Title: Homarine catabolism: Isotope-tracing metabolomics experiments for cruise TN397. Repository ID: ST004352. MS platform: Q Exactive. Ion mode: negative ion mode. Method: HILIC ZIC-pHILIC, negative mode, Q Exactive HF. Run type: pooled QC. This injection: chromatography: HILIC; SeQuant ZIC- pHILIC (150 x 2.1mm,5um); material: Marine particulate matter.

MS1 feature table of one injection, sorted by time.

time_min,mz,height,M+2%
11.38,116.034,4.9e4,-
11.38,138.030,4.8e4,-
11.38,100.970,4.6e4,-
11.38,116.079,4.2e4,-
11.39,127.050,1.5e5,-
11.39,185.041,5.1e4,-
11.39,169.097,3.5e4,-
11.41,115.039,2.1e5,-
11.41,178.036,1.1e5,-
11.41,241.012,5.1e4,-
11.41,118.050,4.5e4,-
11.44,257.939,9.1e4,-
11.44,178.061,4.2e4,-
11.45,131.045,3.1e5,-
11.45,173.045,2.3e5,-
11.45,137.046,5.0e4,-
11.45,132.019,4.0e4,-
11.47,243.099,1.3e5,-
11.47,219.051,8.8e4,-
11.47,94.963,3.9e4,-
11.48,162.078,5.2e4,-
11.48,200.094,4.9e4,-
11.48,78.966,3.8e4,-
11.51,164.046,5.4e4,-
11.53,205.159,7.2e4,-
11.53,133.984,6.4e4,-
11.53,215.009,4.4e4,-
11.55,132.983,1.7e5,-
11.55,148.961,1.0e5,-
11.55,292.072,8.9e4,-
11.55,134.981,6.3e4,-
11.56,140.965,7.6e4,-
11.56,160.062,6.0e4,-
11.56,174.078,4.8e4,-
11.58,318.096,4.4e5,-
11.59,242.080,7.6e4,-
11.59,158.046,5.8e4,-
11.59,137.046,5.5e4,-
11.59,210.078,5.1e4,-
11.61,171.006,4.5e5,-
11.61,71.013,4.0e5,-
11.62,197.022,1.1e5,-
11.62,61.027,1.1e5,-
11.62,256.096,8.9e4,-
11.62,226.912,3.9e4,-
11.64,78.958,5.1e4,-
11.64,61.043,4.9e4,-
11.65,100.984,1.1e5,-
11.65,77.968,8.5e4,-
11.65,94.931,5.7e4,-
11.65,144.014,4.4e4,-
11.67,107.037,8.0e4,-
11.68,210.931,4.2e5,-
11.68,104.034,3.2e5,-
11.68,232.925,2.9e5,-
11.68,174.954,1.9e5,-
11.68,155.946,1.4e5,-
11.68,61.037,5.9e4,-
11.68,278.001,5.3e4,-
11.68,174.961,4.9e4,-
11.68,228.070,4.5e4,-
11.70,134.960,2.5e5,-
11.70,310.902,1.8e5,-
11.70,209.934,1.1e5,-
11.70,61.004,9.1e4,-
11.70,212.937,5.8e4,-
11.70,156.943,5.8e4,-
11.70,169.097,3.7e4,-
11.72,288.909,1.2e5,-
11.72,152.970,9.3e4,-
11.72,225.089,7.2e4,-
11.72,78.966,6.8e4,-
11.72,174.067,4.4e4,-
11.72,176.082,4.3e4,-
11.73,173.957,2.9e5,-
11.73,61.115,2.2e5,-
11.73,211.931,5.7e4,-
11.75,137.940,2.0e5,-
11.75,283.264,1.1e5,-
11.75,167.057,6.3e4,-
11.75,109.941,4.0e4,-
11.76,122.035,3.4e5,-
11.76,292.892,8.5e4,-
11.76,130.956,8.4e4,-
11.76,129.055,7.5e4,-
11.76,132.029,5.0e4,-
11.76,93.045,4.9e4,-
11.78,116.927,2.7e5,-
11.78,286.912,1.9e5,-
11.78,194.905,1.8e5,-
11.78,61.027,1.1e5,-
11.78,235.953,8.5e4,-
11.78,178.062,4.7e4,-
11.78,94.963,4.6e4,-
11.78,94.997,4.2e4,-
11.78,146.054,4.2e4,-
11.79,237.124,9.8e4,-
11.79,61.004,8.7e4,-
11.79,170.996,6.5e4,-
11.79,233.924,4.5e4,-
11.79,200.057,3.8e4,-
11.81,61.017,3.4e5,-
11.81,150.937,5.3e4,-
11.81,259.041,3.9e4,-
11.82,211.037,3.2e5,-
11.84,188.056,2.2e5,-
11.84,346.056,1.5e5,-
11.84,94.040,8.9e4,-
11.84,160.062,7.2e4,-
11.84,203.093,6.3e4,-
11.84,257.939,5.2e4,-
11.84,135.970,4.7e4,-
11.84,123.958,4.2e4,-
11.86,146.035,9.4e4,-
11.86,164.071,5.8e4,-
11.87,91.039,4.0e4,-
11.89,93.028,4.9e4,-
11.92,117.045,4.6e4,-
11.93,115.014,6.6e4,-
11.93,99.055,4.0e4,-
11.95,111.055,3.6e5,-
11.95,141.030,4.5e4,-
11.95,132.019,4.3e4,-
11.95,125.071,3.6e4,-
11.96,76.987,3.3e5,-
11.96,84.044,6.7e4,-
11.98,191.093,6.0e4,-
11.98,100.998,3.5e4,-
11.99,320.011,1.9e5,-
11.99,168.027,1.7e5,-
11.99,143.107,1.7e5,-
11.99,249.970,1.3e5,-
11.99,202.003,1.3e5,-
11.99,188.023,7.7e4,-
11.99,124.005,3.8e4,-
12.01,315.081,6.8e4,-
12.01,171.138,5.0e4,-
12.03,315.069,1.4e5,-
12.04,75.008,3.4e5,-
12.04,331.046,6.8e4,-
12.06,186.025,3.4e5,-
12.07,194.996,1.5e5,-
12.07,61.027,8.0e4,-
12.07,154.061,5.7e4,-
12.09,181.014,1.4e5,-
12.09,88.987,8.7e4,-
12.09,157.011,6.2e4,-
12.09,78.966,4.5e4,-
12.10,217.083,7.0e4,-
12.10,61.043,5.6e4,-
12.12,96.008,9.9e4,-
12.12,272.054,8.6e4,-
12.13,61.002,1.8e5,-
12.15,341.109,4.1e5,-
12.16,61.027,1.1e5,-
12.16,200.057,7.3e4,-
12.16,119.048,4.2e4,-
12.18,377.086,9.8e4,-
12.18,122.024,3.9e4,-
12.19,169.051,9.1e4,-
12.19,213.089,8.9e4,-
12.19,228.089,7.0e4,-
12.19,176.057,7.0e4,-
12.19,109.051,5.2e4,-
12.19,126.019,4.8e4,-
12.21,122.071,6.1e4,-
12.21,127.014,5.8e4,-
12.21,165.041,4.3e4,-
12.21,237.089,4.1e4,-
12.21,141.066,3.9e4,-
12.22,174.954,7.1e4,-
12.22,339.024,6.0e4,-
12.22,171.138,5.0e4,-
12.22,117.928,4.1e4,-
12.24,154.947,3.0e5,-
12.24,76.990,2.0e5,-
12.24,100.998,6.4e4,-
12.24,77.968,5.5e4,-
12.27,131.082,8.8e4,-
12.27,214.078,5.4e4,-
12.27,95.028,4.0e4,-
12.28,132.029,4.3e5,-
12.28,173.957,1.1e5,-
12.28,235.954,6.9e4,-
12.30,160.061,2.5e5,-
12.30,125.035,2.2e5,-
12.30,80.024,8.3e4,-
12.30,157.011,5.9e4,-
12.30,113.023,5.7e4,-
12.30,78.966,5.6e4,-
12.32,174.088,9.8e4,-
12.32,137.071,5.3e4,-
12.32,155.045,4.2e4,-
12.32,93.020,4.1e4,-
12.32,112.003,4.1e4,-
12.32,94.956,4.0e4,-
12.33,61.017,3.7e5,-
12.33,99.008,4.0e4,-
12.35,243.100,5.9e4,-
12.38,99.055,6.0e4,-
